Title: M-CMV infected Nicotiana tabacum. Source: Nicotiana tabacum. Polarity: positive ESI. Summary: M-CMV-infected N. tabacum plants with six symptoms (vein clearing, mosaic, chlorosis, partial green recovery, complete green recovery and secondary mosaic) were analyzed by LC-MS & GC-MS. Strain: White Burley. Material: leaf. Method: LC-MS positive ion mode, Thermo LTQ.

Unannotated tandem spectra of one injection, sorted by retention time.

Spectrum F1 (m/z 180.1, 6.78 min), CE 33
(131.9;13)
(133.0;74)
(134.0;80)
(135.0;21)
(147.0;5)
(151.1;6)
(152.2;3)
(161.1;10)
(162.2;13)
(163.0;100)
(180.0;4)

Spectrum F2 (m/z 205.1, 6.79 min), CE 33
(149.0;18)
(169.0;7)
(170.1;22)
(174.0;5)
(186.2;59)
(187.1;100)
(188.2;8)

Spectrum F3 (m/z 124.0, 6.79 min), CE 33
(67.9;5)
(105.9;4)
(106.8;100)
(124.0;50)

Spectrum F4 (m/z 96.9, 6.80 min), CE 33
(68.9;1)
(78.0;1)
(79.0;2)
(96.8;100)

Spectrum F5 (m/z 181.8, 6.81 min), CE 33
(133.0;48)
(134.0;100)
(135.0;40)
(136.1;5)
(149.0;6)
(161.9;3)
(162.9;5)
(164.0;7)

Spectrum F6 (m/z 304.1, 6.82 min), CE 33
(199.1;20)
(286.1;14)
(286.9;100)

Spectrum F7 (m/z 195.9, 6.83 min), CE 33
(163.2;21)
(163.9;100)
(177.1;6)
(178.0;4)
(178.9;4)
(181.9;4)

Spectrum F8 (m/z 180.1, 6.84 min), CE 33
(132.2;15)
(133.0;63)
(134.0;86)
(135.0;25)
(146.9;4)
(151.1;5)
(161.0;8)
(162.1;11)
(163.1;100)
(180.0;3)

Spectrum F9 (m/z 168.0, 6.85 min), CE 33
(107.0;4)
(121.0;39)
(122.0;27)
(123.1;9)
(124.6;4)
(130.9;4)
(131.8;6)
(132.9;4)
(134.8;39)
(135.9;6)
(139.0;16)
(139.9;22)
(149.0;43)
(150.0;92)
(151.0;100)
(167.9;8)

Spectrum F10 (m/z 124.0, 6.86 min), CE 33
(67.9;6)
(106.1;4)
(107.0;100)
(124.0;45)

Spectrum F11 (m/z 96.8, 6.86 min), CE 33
(69.0;1)
(78.9;4)
(96.9;100)

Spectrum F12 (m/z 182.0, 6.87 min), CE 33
(133.0;50)
(134.0;100)
(135.0;42)
(136.1;6)
(149.1;4)
(162.0;4)
(163.1;8)
(163.9;10)
(165.1;4)

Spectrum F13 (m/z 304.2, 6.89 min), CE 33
(199.1;19)
(286.4;29)
(287.0;100)

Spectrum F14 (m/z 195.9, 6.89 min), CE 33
(163.1;32)
(163.9;100)
(177.1;8)
(178.0;10)
(179.1;7)
(181.8;4)

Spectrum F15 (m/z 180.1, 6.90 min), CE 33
(132.0;10)
(133.0;62)
(134.0;62)
(135.0;20)
(146.9;5)
(151.0;6)
(152.0;4)
(161.0;9)
(162.0;14)
(163.1;100)

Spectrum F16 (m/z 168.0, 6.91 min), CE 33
(85.0;3)
(121.0;25)
(122.1;23)
(123.0;5)
(131.0;3)
(132.0;5)
(134.9;14)
(138.9;14)
(140.0;16)
(149.1;35)
(150.0;100)
(151.1;71)
(167.9;5)

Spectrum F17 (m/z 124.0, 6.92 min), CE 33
(67.9;7)
(106.5;15)
(107.1;100)
(123.9;59)

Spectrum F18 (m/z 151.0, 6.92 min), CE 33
(89.0;3)
(105.0;3)
(107.0;3)
(109.0;4)
(122.0;14)
(122.9;100)
(123.9;12)
(131.2;6)
(131.9;47)
(132.9;36)
(151.1;34)

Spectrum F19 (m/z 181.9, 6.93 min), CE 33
(133.0;48)
(133.9;100)
(135.0;37)
(136.1;5)
(149.0;4)
(162.9;7)
(163.9;11)

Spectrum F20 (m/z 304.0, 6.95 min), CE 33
(199.1;25)
(286.3;29)
(287.0;100)

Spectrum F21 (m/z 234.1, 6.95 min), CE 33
(179.0;4)
(216.4;8)
(217.0;100)

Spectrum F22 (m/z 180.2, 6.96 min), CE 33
(123.1;3)
(132.2;12)
(133.0;71)
(134.0;86)
(135.1;25)
(146.8;3)
(151.1;5)
(161.0;9)
(162.0;16)
(163.1;100)
(180.1;3)

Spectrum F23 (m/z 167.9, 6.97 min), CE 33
(107.1;5)
(121.0;37)
(122.0;20)
(123.1;6)
(131.0;3)
(131.9;6)
(134.8;10)
(136.0;3)
(139.1;16)
(140.0;24)
(149.0;38)
(150.0;100)
(151.1;67)
(168.1;4)

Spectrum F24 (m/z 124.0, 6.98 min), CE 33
(67.9;6)
(106.0;4)
(106.9;100)
(124.0;46)

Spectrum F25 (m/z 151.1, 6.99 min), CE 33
(88.9;5)
(105.0;3)
(107.0;3)
(108.9;4)
(122.1;17)
(122.9;100)
(124.0;15)
(131.3;8)
(131.9;50)
(132.9;35)
(134.0;4)
(151.0;38)

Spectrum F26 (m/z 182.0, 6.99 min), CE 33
(133.0;50)
(133.9;100)
(134.9;38)
(136.0;6)
(162.0;3)
(163.1;8)
(163.9;15)
(165.0;4)

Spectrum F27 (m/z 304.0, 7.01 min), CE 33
(199.0;18)
(286.8;100)

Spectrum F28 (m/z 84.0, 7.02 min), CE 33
(82.9;4)
(83.9;100)

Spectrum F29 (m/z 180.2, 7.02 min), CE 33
(132.1;9)
(133.1;72)
(134.1;90)
(135.0;28)
(151.0;6)
(152.1;3)
(160.9;9)
(161.9;13)
(163.0;100)

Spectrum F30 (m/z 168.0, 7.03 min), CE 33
(120.9;21)
(122.0;18)
(123.0;5)
(124.9;3)
(131.9;3)
(139.1;9)
(140.0;14)
(149.2;37)
(149.9;100)
(151.1;67)
(168.0;5)

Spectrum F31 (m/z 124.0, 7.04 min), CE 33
(67.8;7)
(106.9;100)
(124.0;47)

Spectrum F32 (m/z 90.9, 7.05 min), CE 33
(61.7;3)
(73.0;5)
(90.9;100)

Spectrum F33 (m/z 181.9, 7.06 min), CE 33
(133.0;49)
(134.0;100)
(135.0;41)
(136.1;6)
(162.9;6)
(163.9;16)

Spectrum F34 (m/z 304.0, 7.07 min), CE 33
(199.1;23)
(285.4;3)
(286.3;8)
(287.0;100)

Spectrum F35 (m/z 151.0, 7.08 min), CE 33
(89.0;5)
(106.9;4)
(109.1;3)
(122.0;18)
(123.0;100)
(124.0;14)
(131.1;5)
(131.8;44)
(132.9;35)
(133.9;3)
(151.1;34)

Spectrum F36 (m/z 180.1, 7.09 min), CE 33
(123.0;3)
(131.9;10)
(133.0;75)
(134.0;94)
(134.9;28)
(151.0;6)
(152.1;5)
(161.0;12)
(162.1;21)
(163.0;100)
(180.1;4)

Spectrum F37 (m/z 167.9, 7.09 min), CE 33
(107.1;4)
(120.9;36)
(121.9;22)
(123.0;6)
(131.0;6)
(132.1;5)
(136.1;3)
(139.1;14)
(140.1;16)
(149.0;41)
(149.9;100)
(151.1;85)
(168.0;4)

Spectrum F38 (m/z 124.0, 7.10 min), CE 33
(68.0;5)
(106.0;3)
(106.9;100)
(123.9;41)

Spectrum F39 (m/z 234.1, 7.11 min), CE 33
(179.2;4)
(215.1;4)
(216.2;4)
(217.1;100)

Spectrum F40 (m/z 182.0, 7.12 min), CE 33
(133.0;50)
(134.0;100)
(135.1;41)
(136.0;9)
(161.9;4)
(163.1;9)
(163.9;25)
(164.9;5)

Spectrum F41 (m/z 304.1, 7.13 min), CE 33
(199.2;21)
(286.3;11)
(286.9;100)

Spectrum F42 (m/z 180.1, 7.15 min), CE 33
(123.0;5)
(132.0;11)
(133.0;75)
(134.1;100)
(135.0;29)
(136.1;3)
(150.9;6)
(152.0;3)
(160.9;12)
(161.9;19)
(162.9;95)

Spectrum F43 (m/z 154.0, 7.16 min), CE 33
(107.0;4)
(125.1;5)
(126.0;3)
(135.1;18)
(135.9;100)
(137.0;4)
(153.9;4)

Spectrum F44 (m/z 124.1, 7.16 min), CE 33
(67.8;6)
(106.9;100)
(123.9;48)

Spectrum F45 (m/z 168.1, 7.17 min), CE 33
(121.0;25)
(122.1;24)
(123.0;5)
(132.0;4)
(135.9;3)
(138.8;11)
(139.9;14)
(148.9;27)
(149.8;100)
(151.0;74)
(167.9;4)

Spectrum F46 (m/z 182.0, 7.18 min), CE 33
(133.0;49)
(134.0;100)
(135.0;39)
(136.1;6)
(163.3;9)
(163.9;25)
(165.0;5)

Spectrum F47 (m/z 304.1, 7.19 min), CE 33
(199.2;21)
(286.3;33)
(287.0;100)

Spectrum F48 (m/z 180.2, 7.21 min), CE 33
(123.0;3)
(132.1;10)
(133.0;80)
(134.0;100)
(135.1;31)
(151.0;5)
(151.9;3)
(160.9;11)
(161.9;16)
(163.1;93)

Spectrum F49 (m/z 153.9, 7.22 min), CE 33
(106.9;4)
(109.0;4)
(125.0;5)
(135.1;21)
(135.9;100)
(136.9;4)
(154.0;4)

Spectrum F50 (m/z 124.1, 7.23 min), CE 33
(67.9;7)
(106.1;5)
(107.0;100)
(123.9;54)

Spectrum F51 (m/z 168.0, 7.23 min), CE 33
(120.9;47)
(121.9;29)
(123.0;7)
(125.0;4)
(131.0;3)
(132.0;5)
(133.0;3)
(138.5;5)
(139.2;17)
(140.2;24)
(148.2;4)
(149.1;52)
(150.0;91)
(151.0;100)

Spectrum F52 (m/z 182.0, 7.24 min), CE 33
(133.0;48)
(134.0;100)
(135.0;41)
(135.9;6)
(163.1;7)
(163.9;23)
(164.9;4)

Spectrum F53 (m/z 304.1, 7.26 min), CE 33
(199.1;18)
(286.8;100)

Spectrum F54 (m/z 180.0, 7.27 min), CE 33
(123.1;4)
(132.0;12)
(133.1;63)
(134.0;69)
(135.0;27)
(151.0;7)
(152.0;3)
(160.9;13)
(162.0;17)
(162.9;100)

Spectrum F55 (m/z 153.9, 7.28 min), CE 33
(106.8;5)
(108.9;4)
(125.0;5)
(126.0;3)
(135.1;27)
(135.8;100)
(137.0;4)
(153.9;5)

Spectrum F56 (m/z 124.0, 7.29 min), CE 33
(67.8;7)
(106.9;100)
(123.9;53)

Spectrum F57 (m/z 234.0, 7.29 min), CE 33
(215.1;4)
(216.1;6)
(217.1;100)

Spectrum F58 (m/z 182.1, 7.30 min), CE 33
(133.0;48)
(134.1;100)
(135.0;36)
(136.0;6)
(162.1;4)
(163.2;8)
(164.0;22)
(165.1;4)

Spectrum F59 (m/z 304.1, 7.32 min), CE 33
(199.1;19)
(286.9;100)

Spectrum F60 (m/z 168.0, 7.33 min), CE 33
(107.0;4)
(121.0;41)
(122.0;32)
(123.0;8)
(131.0;3)
(135.9;4)
(139.0;13)
(139.9;22)
(149.0;38)
(150.0;96)
(151.1;100)
(168.1;4)

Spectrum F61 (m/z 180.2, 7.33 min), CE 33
(131.9;10)
(132.9;76)
(134.0;100)
(134.9;31)
(136.0;3)
(151.1;5)
(160.9;10)
(161.9;14)
(162.9;77)
(180.0;3)

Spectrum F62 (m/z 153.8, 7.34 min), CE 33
(106.9;5)
(125.0;5)
(134.8;14)
(135.7;100)
(153.9;4)

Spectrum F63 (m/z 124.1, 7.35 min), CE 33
(67.9;7)
(106.0;5)
(106.9;100)
(124.0;51)

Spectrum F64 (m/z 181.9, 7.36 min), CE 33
(132.9;50)
(133.9;100)
(135.0;37)
(136.0;7)
(162.0;4)
(163.2;8)
(163.9;15)

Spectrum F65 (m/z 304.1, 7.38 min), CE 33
(199.0;19)
(285.7;6)
(286.8;100)

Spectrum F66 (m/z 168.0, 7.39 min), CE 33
(84.0;3)
(120.9;49)
(122.1;27)
(123.1;8)
(131.1;4)
(138.3;4)
(138.9;13)
(140.0;22)
(149.0;41)
(149.9;94)
(151.0;100)

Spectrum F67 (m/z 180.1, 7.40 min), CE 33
(122.9;5)
(131.9;14)
(132.9;74)
(134.0;81)
(135.0;31)
(151.1;5)
(152.1;3)
(160.8;14)
(162.0;20)
(163.0;100)
(180.0;3)

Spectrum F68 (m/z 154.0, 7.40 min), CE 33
(106.9;4)
(125.0;4)
(135.1;20)
(135.9;100)
(137.0;4)
(153.8;4)

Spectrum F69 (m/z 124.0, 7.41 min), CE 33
(67.8;7)
(106.9;100)
(123.9;55)

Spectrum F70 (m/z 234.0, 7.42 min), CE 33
(179.1;4)
(215.0;5)
(216.9;100)

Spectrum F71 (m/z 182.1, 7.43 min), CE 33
(133.0;46)
(134.0;100)
(135.0;36)
(136.0;7)
(162.0;3)
(163.7;35)
(165.0;6)

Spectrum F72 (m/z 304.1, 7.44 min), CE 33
(199.1;19)
(286.2;10)
(286.9;100)

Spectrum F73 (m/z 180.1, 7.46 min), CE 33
(122.9;4)
(131.9;13)
(132.9;75)
(134.0;91)
(134.9;31)
(136.0;5)
(151.1;7)
(152.1;4)
(160.9;15)
(161.9;17)
(163.0;100)
(180.0;4)

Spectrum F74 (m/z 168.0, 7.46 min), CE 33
(121.0;35)
(122.0;26)
(123.0;9)
(125.2;4)
(131.9;3)
(138.9;13)
(140.1;21)
(149.0;36)
(150.0;83)
(151.0;100)
